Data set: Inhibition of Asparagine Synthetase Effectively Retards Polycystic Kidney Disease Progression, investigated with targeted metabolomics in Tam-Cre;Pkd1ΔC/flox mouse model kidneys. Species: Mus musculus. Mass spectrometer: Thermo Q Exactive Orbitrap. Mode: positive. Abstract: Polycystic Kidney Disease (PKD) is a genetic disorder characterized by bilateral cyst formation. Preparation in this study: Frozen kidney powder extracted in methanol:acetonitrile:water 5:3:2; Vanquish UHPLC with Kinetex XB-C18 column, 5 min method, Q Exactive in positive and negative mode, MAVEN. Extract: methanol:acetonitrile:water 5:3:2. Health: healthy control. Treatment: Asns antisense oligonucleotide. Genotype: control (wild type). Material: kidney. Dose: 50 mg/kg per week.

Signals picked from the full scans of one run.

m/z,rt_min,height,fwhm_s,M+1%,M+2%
428.189,1.80,7.8e5,1,-,-
402.233,1.80,6.3e5,1,-,-
209.117,1.80,2.5e5,2,-,-
460.127,1.80,2.4e5,1,-,-
185.081,1.80,1.9e5,4,-,-
230.567,1.80,1.9e5,1,-,-
189.127,1.80,1.6e5,1,-,-
248.095,1.80,1.4e5,3,-,-
208.133,1.80,1.3e5,1,-,-
227.175,1.80,9.1e4,1,-,-
156.102,1.80,8.5e4,2,-,-
250.111,1.80,8.1e5,1,-,-
279.170,1.80,8.0e5,1,17,-
459.280,1.80,7.7e5,1,-,-
188.092,1.80,6.5e5,1,-,-
481.262,1.80,6.4e5,1,-,-
164.038,1.80,5.8e5,1,-,-
301.212,1.80,4.8e5,1,-,-
446.260,1.80,4.4e5,1,-,-
130.159,1.80,3.8e5,1,-,-
233.095,1.80,3.5e5,1,-,-
207.138,1.80,2.7e5,2,-,-
272.093,1.80,2.4e5,1,-,-
170.081,1.80,1.7e5,2,-,-
122.027,1.80,1.4e5,2,-,-
138.055,1.80,1.2e5,2,-,-
173.117,1.80,1.2e5,2,-,-
99.512,1.80,1.9e6,3,-,-
181.061,1.80,1.1e6,1,9,-
503.306,1.80,8.2e5,1,-,-
238.144,1.80,7.5e5,1,-,-
525.288,1.80,7.5e5,1,-,-
276.030,1.80,6.9e5,1,22,-
127.112,1.80,5.1e5,1,-,-
490.286,1.80,3.8e5,1,-,-
240.159,1.80,3.7e5,1,-,-
190.090,1.80,3.7e5,1,-,-
519.116,1.80,3.3e5,1,-,-
343.136,1.80,3.1e5,1,-,-
404.021,1.80,2.7e5,2,-,-
158.081,1.80,2.7e5,2,-,-
90.007,1.80,2.6e5,58,-,-
449.170,1.80,2.5e5,1,-,-
202.107,1.80,2.2e5,1,-,-
375.074,1.80,2.2e5,1,-,-
178.086,1.80,1.6e5,1,-,-
148.039,1.80,1.6e5,1,-,-
166.086,1.80,1.4e5,1,-,-
258.170,1.80,1.2e5,1,-,-
276.144,1.80,9.1e4,2,-,-
114.091,1.81,1.7e6,1,-,-
263.103,1.81,1.4e6,1,-,-
547.332,1.81,6.8e5,1,-,-
254.102,1.81,6.8e5,1,-,-
591.359,1.81,5.9e5,1,-,-
569.314,1.81,5.4e5,1,-,-
276.126,1.81,5.2e5,1,-,-
613.341,1.81,4.4e5,1,-,-
134.060,1.81,3.6e5,1,-,-
431.097,1.81,3.6e5,1,-,-
237.160,1.81,2.7e5,2,-,-
461.108,1.81,2.6e5,1,-,-
289.139,1.81,2.5e5,1,-,-
255.043,1.81,2.5e5,1,-,-
155.107,1.81,2.4e5,3,-,-
534.312,1.81,2.2e5,1,-,-
98.511,1.81,1.9e5,3,-,-
201.112,1.81,1.5e5,2,-,-
112.519,1.81,1.5e5,8,-,-
197.117,1.81,1.5e5,7,-,-
228.123,1.81,1.2e5,3,-,-
356.116,1.81,1.0e5,1,-,-
403.196,1.81,1.0e5,2,-,-
652.412,1.81,2.3e6,1,30,-
357.236,1.81,1.9e6,1,39,-
348.722,1.81,1.4e6,1,35,-
340.209,1.81,1.1e6,1,38,-
318.196,1.81,9.3e5,1,-,-
316.212,1.81,8.1e5,1,-,-
326.709,1.81,7.5e5,1,-,-
335.222,1.81,4.2e5,1,-,-
279.134,1.81,4.1e5,1,-,-
337.700,1.81,4.0e5,1,-,-
218.139,1.81,4.0e5,2,-,-
232.118,1.81,3.4e5,1,-,-
635.385,1.81,3.2e5,1,-,-
657.367,1.81,2.7e5,1,-,-
351.200,1.81,2.6e5,1,-,-
345.155,1.81,2.6e5,1,-,-
269.175,1.81,2.3e5,1,-,-
222.076,1.81,2.1e5,1,-,-
270.170,1.81,2.0e5,1,-,-
147.044,1.81,1.7e5,1,-,-
303.155,1.81,1.6e5,1,-,-
193.122,1.81,1.6e5,3,-,-
416.265,1.81,1.5e5,1,-,-
243.134,1.81,1.5e5,1,-,-
256.154,1.81,1.1e5,1,-,-
244.118,1.81,1.0e5,2,-,-
178.991,1.81,9.3e4,6,-,-
370.735,1.82,1.6e6,1,31,-
392.749,1.82,1.5e6,1,36,-
696.438,1.82,1.3e6,1,-,-
362.222,1.82,1.2e6,1,30,-
381.726,1.82,8.5e5,1,-,-
384.235,1.82,8.2e5,1,-,-
403.740,1.82,8.2e5,1,-,-
359.713,1.82,8.1e5,1,32,-
740.464,1.82,7.0e5,1,-,-
433.113,1.82,6.1e5,2,27,-
304.212,1.82,5.5e5,1,-,-
275.106,1.82,5.0e5,1,-,-
372.238,1.82,4.9e5,1,-,-
373.213,1.82,2.3e5,1,-,-
211.133,1.82,2.1e5,7,-,-
107.020,1.82,2.1e5,11,-,-
256.118,1.82,2.0e5,2,-,-
256.027,1.82,1.9e5,1,-,-
380.191,1.82,1.9e5,1,-,-
200.128,1.82,1.4e5,2,-,-
170.469,1.82,1.3e5,5,-,-
262.128,1.82,1.2e5,2,-,-
189.149,1.82,1.2e5,1,-,-
212.128,1.82,1.2e5,2,-,-
446.196,1.82,1.2e5,2,-,-
247.142,1.82,1.1e5,1,-,-
231.123,1.82,1.1e5,1,-,-
158.096,1.82,1.1e5,29,-,-
423.275,1.82,2.3e6,1,38,-
445.288,1.82,2.2e6,1,37,-
467.301,1.82,1.6e6,1,47,-
414.762,1.82,1.2e6,1,43,-
436.775,1.82,1.2e6,1,41,-
203.110,1.82,9.8e5,1,-,-
458.788,1.82,8.8e5,1,38,-
406.248,1.82,7.1e5,1,42,-
428.261,1.82,6.9e5,1,-,-
177.055,1.82,6.3e5,1,-,-
425.753,1.82,5.9e5,1,-,-
252.087,1.82,5.7e5,2,-,-
341.973,1.82,5.4e5,1,-,-
215.125,1.82,4.7e5,1,-,-
257.081,1.82,3.2e5,2,-,-
171.138,1.82,2.6e5,2,-,-
193.143,1.82,2.3e5,1,-,-
181.122,1.82,1.4e5,3,-,-
386.238,1.82,1.4e5,1,-,-
239.175,1.82,1.3e5,2,-,-
209.154,1.82,1.1e5,3,-,-
155.070,1.82,8.9e4,11,-,-
223.133,1.82,8.5e4,3,-,-
99.014,1.83,1.6e6,5,-,-
489.314,1.83,1.4e6,1,44,-
511.327,1.83,1.2e6,1,47,-
533.341,1.83,1.2e6,1,53,-
480.801,1.83,8.0e5,1,-,-
297.144,1.83,7.4e5,1,-,-
524.827,1.83,6.2e5,1,-,-
502.814,1.83,6.1e5,2,48,-
546.840,1.83,5.3e5,1,66,-
450.275,1.83,5.0e5,1,-,-
170.118,1.83,4.5e5,1,-,-
469.779,1.83,4.5e5,1,-,-
494.301,1.83,4.2e5,1,-,-
357.152,1.83,4.1e5,1,-,-
491.792,1.83,3.7e5,1,-,-
538.328,1.83,3.4e5,2,-,-
513.805,1.83,3.3e5,1,-,-
162.055,1.83,2.9e5,2,-,-
149.023,1.83,2.6e5,1,-,-
204.123,1.83,2.4e5,2,-,-
165.091,1.83,2.2e5,2,-,-
169.122,1.83,2.0e5,5,-,-
239.164,1.83,1.4e5,3,-,-
199.097,1.83,1.3e5,3,-,-
474.291,1.83,1.2e5,3,-,-
577.367,1.83,1.2e6,1,49,-
555.354,1.83,1.2e6,1,56,-
599.380,1.83,1.1e6,1,54,-
621.393,1.83,1.1e6,1,47,-
275.011,1.83,9.5e5,2,-,-
158.523,1.83,8.6e5,1,-,-
295.078,1.83,7.8e5,1,-,-
212.012,1.83,5.8e5,2,-,-
568.853,1.83,5.6e5,1,-,-
590.867,1.83,4.8e5,1,56,-
231.022,1.83,4.8e5,2,-,-
612.880,1.83,4.3e5,1,-,-
272.132,1.83,4.1e5,1,-,-
279.990,1.83,3.5e5,1,-,-
560.340,1.83,3.4e5,1,-,-
363.238,1.83,3.4e5,2,-,-
626.380,1.83,3.4e5,1,-,-
579.845,1.83,3.3e5,1,-,-
170.985,1.83,3.2e5,2,-,-
582.354,1.83,3.1e5,1,-,-
316.038,1.83,3.0e5,1,-,-
601.858,1.83,3.0e5,1,-,-
102.034,1.83,2.9e5,11,-,-
449.108,1.83,2.9e5,2,-,-
